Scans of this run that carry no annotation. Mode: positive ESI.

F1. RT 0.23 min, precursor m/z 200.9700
mass/charge	I(rel)
190.9886	1000
162.9938	249
134.9987	244
200.9726	168
153.0094	114
84.9598	104
191.9894	100
172.9777	94
102.9701	21
163.9943	20
144.9831	20
116.9881	20

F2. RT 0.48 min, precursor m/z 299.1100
mass/charge	I(rel)
299.1094	1000
70.0654	70
84.0810	50
112.0863	45
66.0200	45
139.0751	45
118.9117	45
127.9170	36
125.0697	36
51.9148	36
52.0152	30

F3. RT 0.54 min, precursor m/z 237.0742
mass/charge	I(rel)
139.7872	1000
207.4804	781
82.8968	779
77.2391	763
69.8572	760
88.8819	757
63.7512	745
81.8594	724
77.8693	701

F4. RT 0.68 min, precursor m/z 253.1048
mass/charge	I(rel)
253.1042	1000
70.0654	92
235.0619	82
112.0861	79
236.8664	79
146.0755	71
51.9147	55

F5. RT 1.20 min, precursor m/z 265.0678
mass/charge	I(rel)
265.0683	1000
196.8207	56

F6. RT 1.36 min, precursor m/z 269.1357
mass/charge	I(rel)
269.1354	1000
209.0999	52
95.0600	44
71.0643	42

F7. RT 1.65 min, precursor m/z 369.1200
mass/charge	I(rel)
337.0902	1000
325.0258	720

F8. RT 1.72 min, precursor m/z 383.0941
mass/charge	I(rel)
383.0897	1000
220.0709	75
372.0331	60
52.9127	50

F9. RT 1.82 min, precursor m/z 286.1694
mass/charge	I(rel)
286.1701	1000
267.1564	310
268.1616	81

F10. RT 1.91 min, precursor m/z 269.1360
mass/charge	I(rel)
269.1357	1000
251.1263	202
125.0597	56
124.0753	50

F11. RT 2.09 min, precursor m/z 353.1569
mass/charge	I(rel)
353.1571	1000
312.0568	57
319.0640	57
68.0504	51
58.9749	42

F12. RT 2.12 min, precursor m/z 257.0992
mass/charge	I(rel)
257.0994	1000
239.1253	47
140.0684	45
70.0651	33
111.8654	26
134.0809	26
64.0275	23

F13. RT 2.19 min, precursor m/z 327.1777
mass/charge	I(rel)
327.1777	1000
309.1673	125
161.0587	40
89.0598	33
108.1472	25

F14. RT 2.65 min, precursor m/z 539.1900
mass/charge	I(rel)
539.1885	1000
175.0364	664

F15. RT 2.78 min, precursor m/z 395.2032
mass/charge	I(rel)
395.2050	1000
70.0655	48
112.0869	32
145.0626	27
99.0498	25
274.1326	25
170.9921	24
109.9336	23
304.0809	22
58.9268	22
71.0087	21
58.9869	19

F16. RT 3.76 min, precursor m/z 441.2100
mass/charge	I(rel)
441.2081	1000
125.0963	128
165.0907	125
197.0783	94
107.0859	89
225.0743	86
93.0697	86
97.1013	85
109.0648	84
123.0798	84
95.0851	83
55.0544	68
99.0440	65
150.0250	62
67.0547	62
133.1010	61
371.2524	58
109.1009	57
167.0690	57
149.0959	56
176.8584	55
71.0495	55

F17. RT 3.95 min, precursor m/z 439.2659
mass/charge	I(rel)
439.2654	1000
125.0958	96
109.0647	88
121.0642	72
99.0439	68
95.0853	66
149.0954	64
123.0799	64
141.0907	60
393.2203	59
107.0855	57
111.0802	57
101.0599	51
135.0811	47
209.1169	47
83.0855	46
95.0492	46
163.1123	44
93.0697	43
85.0648	41

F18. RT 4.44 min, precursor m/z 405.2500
mass/charge	I(rel)
81.0701	1000
107.0855	991
125.0960	945
93.0698	925
109.0648	921
99.0437	917
149.0963	908
135.0804	901
121.0646	820
83.0492	815
137.0597	786
127.1114	778
153.0905	735
119.0855	682
127.0750	668
95.0852	620
201.1267	607
177.1272	602
71.0495	593
163.1106	589
133.1013	584
161.0972	576

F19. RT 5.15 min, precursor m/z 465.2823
mass/charge	I(rel)
119.0853	1000
125.0959	984
107.0857	975
95.0853	965
109.0648	893
123.0414	888
149.0962	869
121.1007	789
139.0751	780
93.0697	757
133.1011	734
125.0597	657
209.1173	648
81.0700	647
137.0959	634
349.1990	631
127.1118	612
97.0647	612
111.0802	578
109.1013	569
153.0918	565
91.0540	545

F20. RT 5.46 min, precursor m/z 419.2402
mass/charge	I(rel)
419.2355	1000
125.0961	160
193.1211	156
107.0853	154
99.0443	135
135.0802	116
95.0855	113
153.0911	110
99.0803	110
109.1007	103
71.0492	101
111.0803	101
145.1008	100
93.0697	97
119.0853	97
81.0701	96
165.0909	96
121.1013	92
95.0490	92
69.0702	90
189.1273	89
233.1164	82

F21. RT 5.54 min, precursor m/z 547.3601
mass/charge	I(rel)
547.3641	1000
125.0959	131
151.1110	120
95.0853	110
99.0443	104
55.0546	104
107.0853	101
81.0702	82
83.0855	81
238.8644	81
93.0703	79
83.0490	78
536.0496	75
97.1011	74
189.1112	73
137.0958	71
357.2278	67
387.1163	67
119.0856	62

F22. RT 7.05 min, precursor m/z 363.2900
mass/charge	I(rel)
363.2876	1000
95.0853	53
81.0699	37
71.0857	36
107.0849	34
345.2426	28
109.1011	24
112.9611	23
89.0596	22
227.1886	22
99.0803	20

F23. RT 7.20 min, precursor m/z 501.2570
mass/charge	I(rel)
501.2577	1000
399.1904	138
215.0436	109
81.0699	90
253.1150	90
445.1961	86
121.1013	75
113.0961	74
328.7552	72
340.0110	70
437.7730	70
52.9967	49

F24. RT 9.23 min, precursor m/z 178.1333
mass/charge	I(rel)
178.1342	1000
155.9744	136
88.0214	64
136.0863	37
130.0943	31

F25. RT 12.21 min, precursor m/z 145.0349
mass/charge	I(rel)
122.0191	1000
121.9660	751
84.9597	214
62.9294	148
97.0073	73
103.9554	57
102.9704	50
140.0297	29
104.0083	24
120.9810	23
90.9475	22

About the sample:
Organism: Homo sapiens
Instrument: Q Exactive
Preparation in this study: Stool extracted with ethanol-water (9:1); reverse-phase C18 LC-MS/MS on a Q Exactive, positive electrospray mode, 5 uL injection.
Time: visit 2
Method: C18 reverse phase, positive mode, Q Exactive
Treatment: sleep restriction/sleep loss
Material: stool
Extract: ethanol-water (9:1)
Title: ONR Primary - Stool
MassIVE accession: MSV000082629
